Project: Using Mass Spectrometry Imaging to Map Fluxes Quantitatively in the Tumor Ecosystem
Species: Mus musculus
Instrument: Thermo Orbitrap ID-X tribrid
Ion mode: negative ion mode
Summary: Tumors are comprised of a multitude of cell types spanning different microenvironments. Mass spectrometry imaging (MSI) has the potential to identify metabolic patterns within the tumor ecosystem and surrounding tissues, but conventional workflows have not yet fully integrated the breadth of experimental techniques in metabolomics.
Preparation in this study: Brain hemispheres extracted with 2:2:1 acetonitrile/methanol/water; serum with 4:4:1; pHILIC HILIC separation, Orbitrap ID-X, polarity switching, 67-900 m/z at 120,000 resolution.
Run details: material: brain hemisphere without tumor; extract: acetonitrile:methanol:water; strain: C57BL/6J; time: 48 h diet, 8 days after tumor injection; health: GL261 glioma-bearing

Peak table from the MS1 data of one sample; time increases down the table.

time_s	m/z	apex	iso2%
294	340.986	1.8e3	-
294	96.960	1.7e3	-
294	195.939	1.6e3	-
294	377.058	1.5e3	-
294	174.962	1.3e3	-
296	232.925	2.4e4	-
296	126.905	2.3e4	-
296	336.898	1.1e4	-
296	125.900	8.3e3	-
296	139.984	7.2e3	-
296	134.047	6.5e3	-
296	78.967	5.6e3	-
296	174.955	5.1e3	-
296	176.929	4.8e3	-
296	96.970	4.0e3	-
296	396.865	3.8e3	-
296	134.973	2.7e3	-
296	145.051	2.6e3	-
296	359.048	2.4e3	-
296	236.929	1.9e3	-
296	332.884	1.7e3	-
296	290.037	1.7e3	-
296	212.835	1.5e3	-
296	514.836	1.5e3	-
296	230.017	1.4e3	-
296	476.840	1.3e3	-
298	194.940	1.3e4	-
298	175.025	1.0e4	-
298	310.902	9.0e3	15
298	114.055	7.1e3	-
298	105.936	6.4e3	-
298	474.843	5.9e3	-
298	313.931	5.1e3	-
298	333.013	4.3e3	-
298	364.985	4.0e3	-
298	382.995	3.1e3	-
298	370.869	2.9e3	-
298	236.953	2.5e3	-
298	234.932	2.2e3	-
298	234.923	2.2e3	-
298	218.963	1.9e3	-
298	415.876	1.9e3	-
298	384.098	1.9e3	-
298	114.020	1.7e3	-
298	214.057	1.7e3	-
298	235.950	1.6e3	-
298	78.974	1.4e3	-
298	152.980	1.4e3	-
298	294.889	1.3e3	-
300	114.936	8.0e3	-
300	88.040	6.7e3	-
300	167.058	4.5e3	-
300	117.019	3.7e3	-
300	242.080	3.1e3	-
300	785.149	3.1e3	-
300	91.040	2.3e3	-
300	74.025	2.3e3	-
300	160.949	1.7e3	-
302	139.984	2.0e4	-
302	784.152	9.7e3	-
302	391.572	5.3e3	-
302	96.985	4.8e3	-
302	141.980	2.1e3	-
302	74.991	2.0e3	-
302	366.035	1.8e3	-
304	174.017	1.8e4	-
304	179.056	6.6e3	-
304	78.967	6.0e3	-
304	192.023	4.3e3	-
304	80.975	2.8e3	-
304	173.045	2.1e3	-
304	129.056	2.0e3	-
304	307.067	1.7e3	-
304	413.879	1.7e3	-
304	357.087	1.6e3	-
304	232.094	1.3e3	-
306	175.025	2.5e4	-
306	195.050	4.1e3	-
306	168.050	3.3e3	-
306	87.003	3.1e3	-
306	292.545	2.3e3	-
306	240.047	2.2e3	-
306	143.915	1.6e3	-
306	305.045	1.5e3	-
308	586.097	7.3e3	-
308	267.025	7.2e3	-
308	191.067	5.6e3	-
308	117.019	5.4e3	-
308	496.986	5.1e3	-
308	419.008	5.1e3	-
308	437.071	3.0e3	-
308	426.995	2.7e3	-
308	442.963	2.4e3	-
308	708.352	1.6e3	-
308	152.996	1.5e3	-
308	158.127	1.3e3	-
310	131.046	5.8e3	-
310	178.051	4.0e3	-
310	196.061	3.5e3	-
310	116.934	3.4e3	-
310	101.061	2.4e3	-
312	96.977	2.4e4	-
312	199.001	9.2e3	-
312	96.970	6.6e3	-
312	134.047	6.3e3	-
312	304.066	5.1e3	-
312	130.087	5.1e3	-
312	121.029	4.4e3	-
312	75.009	4.1e3	-
312	144.975	3.8e3	-
312	166.975	3.4e3	-
312	94.985	2.7e3	-
312	159.030	1.8e3	-
312	188.939	1.6e3	-
312	203.056	1.3e3	-
313	155.947	9.3e3	-
313	125.900	9.2e3	-
313	121.041	3.8e3	-
313	122.967	2.1e3	-
313	276.979	2.0e3	-
313	127.040	1.5e3	-
313	94.990	1.4e3	-
315	180.066	3.6e3	-
315	168.078	2.5e3	-
315	134.973	2.4e3	-
315	209.027	2.0e3	-
315	354.957	1.6e3	-
317	222.098	1.3e4	-
317	292.892	1.0e4	-
317	71.014	6.7e3	-
317	156.944	6.2e3	-
317	171.030	5.7e3	-
317	98.025	5.0e3	-
317	233.924	3.6e3	-
317	166.957	2.8e3	-
317	145.014	2.7e3	-
317	273.942	1.8e3	-
317	112.040	1.5e3	-
317	193.024	1.3e3	-
319	87.009	2.1e4	-
319	88.040	7.8e3	-
319	176.028	7.1e3	-
319	174.955	5.3e3	-
319	73.029	4.1e3	-
319	242.052	3.7e3	-
319	281.249	3.3e3	-
319	91.040	2.9e3	-
319	256.050	2.4e3	-
319	103.004	1.9e3	-
319	283.078	1.8e3	-
319	237.951	1.8e3	-
319	334.063	1.8e3	-
319	321.048	1.6e3	-
319	103.999	1.5e3	-
319	361.007	1.4e3	-
321	181.070	1.3e4	-
321	174.957	9.5e3	-
321	354.032	8.8e3	-
321	100.986	6.3e3	-
321	94.983	6.2e3	-
321	90.028	4.4e3	-
321	187.109	4.0e3	-
321	211.001	3.8e3	-
321	146.046	3.6e3	-
321	148.040	3.4e3	-
321	141.017	2.6e3	-
321	74.025	2.4e3	-
321	390.097	2.0e3	-
321	142.051	2.0e3	-
321	391.154	1.9e3	-
321	76.972	1.7e3	-
321	95.025	1.7e3	-
321	237.061	1.7e3	-
321	135.045	1.6e3	-
321	296.972	1.4e3	-
321	188.056	1.3e3	-
323	202.048	2.4e4	-
323	341.171	1.2e4	-
323	83.025	9.5e3	-
323	206.103	8.6e3	-
323	157.037	6.8e3	-
323	347.103	6.4e3	-
323	94.983	5.2e3	-
323	119.050	4.8e3	-
323	83.014	4.7e3	-
323	185.007	4.4e3	-
323	163.040	3.6e3	-
323	87.003	3.2e3	-
323	220.119	3.0e3	-
323	348.087	2.9e3	-
323	166.044	2.4e3	-
323	333.049	2.2e3	-
323	94.984	2.0e3	-
323	143.108	2.0e3	-
323	262.130	1.9e3	-
323	129.056	1.8e3	-
323	89.026	1.4e3	-
323	256.086	1.4e3	-
323	159.066	1.3e3	-
323	125.036	1.3e3	-
